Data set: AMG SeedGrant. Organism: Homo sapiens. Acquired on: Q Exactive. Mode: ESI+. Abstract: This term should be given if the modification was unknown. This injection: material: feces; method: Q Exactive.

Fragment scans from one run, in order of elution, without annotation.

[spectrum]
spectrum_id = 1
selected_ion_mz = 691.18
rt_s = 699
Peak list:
349.2564 / 3%
291.2176 / 2%
233.1741 / 21%
202.1434 / 8%
175.1330 / 21%
144.1016 / 28%
131.0977 / 3%
117.0911 / 32%
115.0755 / 7%
102.0773 / 4%
101.0962 / 3%
87.0638 / 2%
86.0605 / 100%

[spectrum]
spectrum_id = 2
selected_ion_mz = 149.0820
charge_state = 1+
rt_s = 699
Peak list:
149.0819 / 70%
140.0819 / 9%
122.0714 / 28%
121.0285 / 6%
108.0684 / 100%
107.0605 / 10%
85.0399 / 6%
81.0452 / 6%

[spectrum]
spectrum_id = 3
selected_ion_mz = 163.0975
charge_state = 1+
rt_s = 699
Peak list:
163.0976 / 100%
146.0711 / 5%
140.0817 / 14%
136.0868 / 26%
123.0791 / 90%
122.0714 / 77%
122.0478 / 2%
121.0762 / 3%
98.0716 / 5%
97.0765 / 2%
95.0607 / 8%
82.0530 / 67%
81.0452 / 50%

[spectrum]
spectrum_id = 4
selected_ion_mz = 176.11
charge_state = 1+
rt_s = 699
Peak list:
161.0818 / 3%
153.0894 / 4%
149.0820 / 3%
136.0743 / 4%
135.0790 / 100%
134.0712 / 29%
120.0556 / 2%
108.0682 / 5%
95.0607 / 7%
94.0529 / 12%
93.0450 / 4%
82.0530 / 19%

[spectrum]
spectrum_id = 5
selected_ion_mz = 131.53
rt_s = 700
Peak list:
116.9721 / 8%
115.9642 / 30%
106.0150 / 5%
97.0099 / 70%
88.0047 / 100%
78.9992 / 3%

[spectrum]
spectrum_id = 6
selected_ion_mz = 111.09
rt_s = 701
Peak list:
111.0919 / 100%
106.0151 / 5%
97.0099 / 47%
96.0686 / 2%
96.0559 / 1%
94.0655 / 4%
88.0046 / 45%
84.0812 / 1%

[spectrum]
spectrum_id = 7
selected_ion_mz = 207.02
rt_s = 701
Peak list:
184.0013 / 31%
179.0924 / 13%
165.9906 / 18%
165.0766 / 6%
161.0821 / 11%
157.0053 / 3%
156.9903 / 6%
138.9797 / 3%
137.0818 / 12%
133.9745 / 36%
115.9642 / 100%

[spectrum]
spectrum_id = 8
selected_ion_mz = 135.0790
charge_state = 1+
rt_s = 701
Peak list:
135.0790 / 100%
108.0686 / 3%
108.0561 / 2%
95.0608 / 5%
94.0529 / 96%
93.0451 / 99%
84.0323 / 10%
83.0243 / 2%
82.0531 / 2%

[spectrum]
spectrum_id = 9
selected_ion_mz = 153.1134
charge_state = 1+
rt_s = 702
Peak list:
153.1132 / 45%
136.0868 / 30%
117.9595 / 2%
112.0871 / 100%
112.0358 / 2%
111.0918 / 22%
111.0797 / 9%
110.0715 / 8%
109.0762 / 4%
101.0114 / 2%
98.0076 / 6%
95.0607 / 16%
89.0024 / 6%
85.0765 / 6%

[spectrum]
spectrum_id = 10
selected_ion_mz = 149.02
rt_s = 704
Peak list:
149.0232 / 48%
140.0816 / 11%
132.0556 / 4%
122.0713 / 32%
121.0284 / 5%
109.0758 / 3%
109.0635 / 4%
108.0685 / 100%
108.0571 / 14%
107.0606 / 10%
85.0401 / 4%
83.0609 / 2%
81.0452 / 5%

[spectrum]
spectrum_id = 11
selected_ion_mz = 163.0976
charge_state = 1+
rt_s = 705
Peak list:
163.0976 / 100%
146.0717 / 5%
140.0816 / 13%
136.0869 / 28%
123.0792 / 92%
122.0714 / 70%
121.0760 / 3%
109.0763 / 2%
98.0715 / 4%
97.0762 / 3%
95.0607 / 9%
82.0530 / 68%
81.0453 / 48%

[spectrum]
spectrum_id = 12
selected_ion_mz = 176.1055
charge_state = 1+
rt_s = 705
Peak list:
176.1056 / 79%
161.0822 / 3%
153.0890 / 3%
136.0750 / 3%
135.0790 / 100%
134.0712 / 31%
120.0559 / 2%
108.0685 / 5%
95.0608 / 7%
94.0530 / 12%
93.0450 / 4%
82.0531 / 18%

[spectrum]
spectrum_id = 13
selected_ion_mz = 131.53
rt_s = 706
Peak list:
116.9722 / 7%
115.9642 / 30%
106.0151 / 6%
100.0145 / 2%
97.0099 / 74%
88.0047 / 100%
85.0764 / 2%
78.9993 / 3%

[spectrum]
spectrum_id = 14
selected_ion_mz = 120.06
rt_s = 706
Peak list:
93.0451 / 100%
80.0374 / 6%
79.0296 / 66%

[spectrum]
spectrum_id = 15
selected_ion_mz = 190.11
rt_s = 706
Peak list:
190.1081 / 45%
173.0822 / 9%
167.0066 / 16%
163.0974 / 7%
150.0899 / 12%
149.0820 / 100%
149.0234 / 6%
148.9957 / 6%
148.0865 / 7%
124.0869 / 4%
122.0712 / 6%
111.0794 / 4%
110.0713 / 3%
108.0559 / 13%
107.0607 / 4%
85.0401 / 4%
81.0452 / 2%
80.0500 / 11%

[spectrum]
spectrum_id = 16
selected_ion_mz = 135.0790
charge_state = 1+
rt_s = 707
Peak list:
135.0791 / 98%
95.0608 / 4%
94.0529 / 100%
93.0452 / 99%
84.0324 / 9%
83.0245 / 2%
82.0532 / 2%
81.0452 / 3%

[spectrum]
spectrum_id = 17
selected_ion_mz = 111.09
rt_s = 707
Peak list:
111.0919 / 100%
106.0150 / 4%
97.0099 / 35%
96.0688 / 1%
96.0559 / 1%
94.0655 / 3%
88.0047 / 34%
84.0810 / 1%
83.0610 / 1%
78.9994 / 1%

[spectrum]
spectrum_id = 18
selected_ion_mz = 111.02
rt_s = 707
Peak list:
106.0150 / 11%
97.0099 / 100%
96.0685 / 2%
96.0559 / 2%
94.0653 / 5%
88.0047 / 95%

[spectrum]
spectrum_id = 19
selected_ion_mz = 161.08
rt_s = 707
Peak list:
161.0820 / 100%
144.0556 / 2%
138.0660 / 6%
135.0663 / 3%
134.0713 / 19%
121.0636 / 27%
120.0558 / 70%
119.0605 / 9%
114.9564 / 2%
111.0555 / 3%
108.0557 / 3%
107.0606 / 5%
96.0447 / 6%
95.0607 / 7%
93.0452 / 24%
92.0499 / 3%
82.0531 / 2%
79.0296 / 12%

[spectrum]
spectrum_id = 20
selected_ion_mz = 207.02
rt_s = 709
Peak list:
192.1461 / 4%
184.0013 / 34%
179.0927 / 14%
165.9908 / 17%
165.0767 / 4%
161.0822 / 10%
156.9905 / 6%
137.0820 / 14%
133.9746 / 37%
116.9722 / 4%
115.9643 / 100%

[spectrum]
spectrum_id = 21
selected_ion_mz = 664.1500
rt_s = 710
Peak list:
424.9744 / 3%
418.2887 / 4%
407.2970 / 3%
379.4083 / 3%
291.2160 / 16%
273.1842 / 10%
244.1653 / 14%
234.1773 / 4%
233.8213 / 3%
233.1744 / 30%
215.1446 / 13%
186.1234 / 23%
176.1364 / 3%
175.1326 / 63%
157.1221 / 4%
146.9729 / 3%
118.0942 / 4%
117.0912 / 100%
115.0756 / 15%
101.0966 / 5%
99.0807 / 5%
87.0445 / 5%
81.0315 / 26%

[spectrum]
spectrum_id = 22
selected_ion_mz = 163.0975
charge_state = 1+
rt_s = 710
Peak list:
163.0976 / 100%
146.0712 / 5%
140.0817 / 16%
136.0869 / 28%
123.0792 / 76%
122.0714 / 70%
121.0760 / 3%
120.0557 / 2%
98.0715 / 4%
97.0764 / 3%
95.0608 / 9%
82.0531 / 55%
81.0453 / 46%

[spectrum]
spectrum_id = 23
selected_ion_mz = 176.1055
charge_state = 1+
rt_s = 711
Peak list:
176.1055 / 76%
161.0818 / 3%
153.0894 / 5%
149.0824 / 7%
136.0742 / 7%
135.0790 / 100%
134.0713 / 34%
120.0559 / 2%
108.0685 / 5%
107.9671 / 4%
95.0608 / 6%
94.0530 / 12%
94.0404 / 3%
93.0451 / 4%
82.0531 / 14%

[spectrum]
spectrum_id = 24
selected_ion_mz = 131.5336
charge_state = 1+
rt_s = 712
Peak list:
121.9663 / 8%
116.9722 / 7%
115.9643 / 34%
106.0150 / 7%
100.0144 / 2%
97.0099 / 89%
90.9771 / 3%
88.0047 / 100%
86.0969 / 20%
78.9993 / 3%

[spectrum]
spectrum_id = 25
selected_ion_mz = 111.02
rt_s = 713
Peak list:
106.0152 / 5%
97.0099 / 84%
88.0047 / 100%
87.0045 / 2%

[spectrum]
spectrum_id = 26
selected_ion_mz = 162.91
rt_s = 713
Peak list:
152.0090 / 75%
145.0651 / 96%
139.9826 / 100%
117.0796 / 68%
105.0703 / 81%

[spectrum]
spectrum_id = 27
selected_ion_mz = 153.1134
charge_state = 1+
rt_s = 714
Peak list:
153.1134 / 7%
140.9753 / 17%
135.9699 / 19%
129.9788 / 2%
118.9675 / 2%
117.9596 / 29%
115.9643 / 2%
112.0182 / 15%
111.9688 / 5%
110.0166 / 15%
109.0195 / 7%
107.0127 / 11%
101.0116 / 35%
100.0148 / 15%
98.0076 / 96%
97.0099 / 3%
89.0024 / 100%
88.0048 / 5%
79.9969 / 11%

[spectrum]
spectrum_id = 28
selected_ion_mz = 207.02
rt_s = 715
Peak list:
184.0013 / 31%
165.9907 / 17%
156.9906 / 6%
142.9748 / 2%
138.9798 / 2%
133.9746 / 34%
116.9720 / 3%
115.9643 / 100%

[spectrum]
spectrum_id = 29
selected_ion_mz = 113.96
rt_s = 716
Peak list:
113.9639 / 18%
109.0113 / 7%
108.9586 / 7%
100.0062 / 90%
99.0063 / 5%
91.0010 / 100%
90.9481 / 51%
90.0010 / 8%

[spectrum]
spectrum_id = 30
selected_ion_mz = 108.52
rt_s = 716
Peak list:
106.9631 / 2%
97.0098 / 8%
95.0120 / 15%
94.0124 / 6%
88.9528 / 4%
88.0047 / 9%
86.0068 / 100%
85.0073 / 32%
77.0016 / 5%

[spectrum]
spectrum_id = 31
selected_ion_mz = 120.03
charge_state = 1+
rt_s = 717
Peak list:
116.9729 / 10%
115.9641 / 37%
114.9521 / 9%
113.9639 / 16%
106.0153 / 3%
97.0099 / 86%
96.9414 / 49%
88.0047 / 96%
78.9311 / 100%

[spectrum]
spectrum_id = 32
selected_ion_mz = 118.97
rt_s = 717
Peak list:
118.9676 / 46%
115.9646 / 2%
113.9638 / 4%
105.0155 / 10%
103.9561 / 2%
100.9570 / 3%
98.0074 / 6%
97.0153 / 3%
96.0443 / 4%
96.0102 / 8%
95.9441 / 8%
94.9439 / 3%
94.0126 / 17%
91.0548 / 12%
89.0024 / 11%
85.9459 / 3%
85.0073 / 100%
77.9338 / 19%
76.9336 / 10%
76.0021 / 2%

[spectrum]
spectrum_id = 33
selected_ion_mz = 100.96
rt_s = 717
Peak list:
99.0061 / 7%
98.0076 / 100%
90.0009 / 6%
89.0024 / 82%
86.9416 / 3%
76.9334 / 7%

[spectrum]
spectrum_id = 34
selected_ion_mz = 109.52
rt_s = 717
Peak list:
96.0096 / 6%
90.9480 / 4%
87.0044 / 100%
86.0069 / 6%
77.9992 / 9%

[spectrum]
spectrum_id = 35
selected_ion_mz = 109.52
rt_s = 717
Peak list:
96.0097 / 16%
90.9481 / 3%
87.0045 / 100%
86.0069 / 5%
77.9991 / 4%

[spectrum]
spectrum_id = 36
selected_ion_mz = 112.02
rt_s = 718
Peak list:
107.0128 / 9%
98.0076 / 100%
97.0099 / 6%
89.0024 / 96%
88.0047 / 7%

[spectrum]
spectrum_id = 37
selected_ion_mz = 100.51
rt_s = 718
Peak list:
98.0076 / 100%
97.0099 / 4%
89.0024 / 94%
88.0048 / 3%
86.9417 / 3%
76.9335 / 6%

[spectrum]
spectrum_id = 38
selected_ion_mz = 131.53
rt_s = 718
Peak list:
116.9722 / 7%
115.9642 / 35%
106.0151 / 5%
97.0099 / 75%
88.0047 / 100%
78.9993 / 3%

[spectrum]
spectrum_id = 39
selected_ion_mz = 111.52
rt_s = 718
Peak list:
107.0127 / 3%
106.0150 / 8%
98.0075 / 39%
97.0099 / 89%
89.0024 / 45%
88.0047 / 100%
78.9992 / 2%

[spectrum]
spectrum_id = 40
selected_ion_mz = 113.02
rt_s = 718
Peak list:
108.0116 / 11%
107.0126 / 3%
99.0063 / 100%
98.0076 / 20%
90.0011 / 94%
89.9512 / 2%
89.0023 / 17%
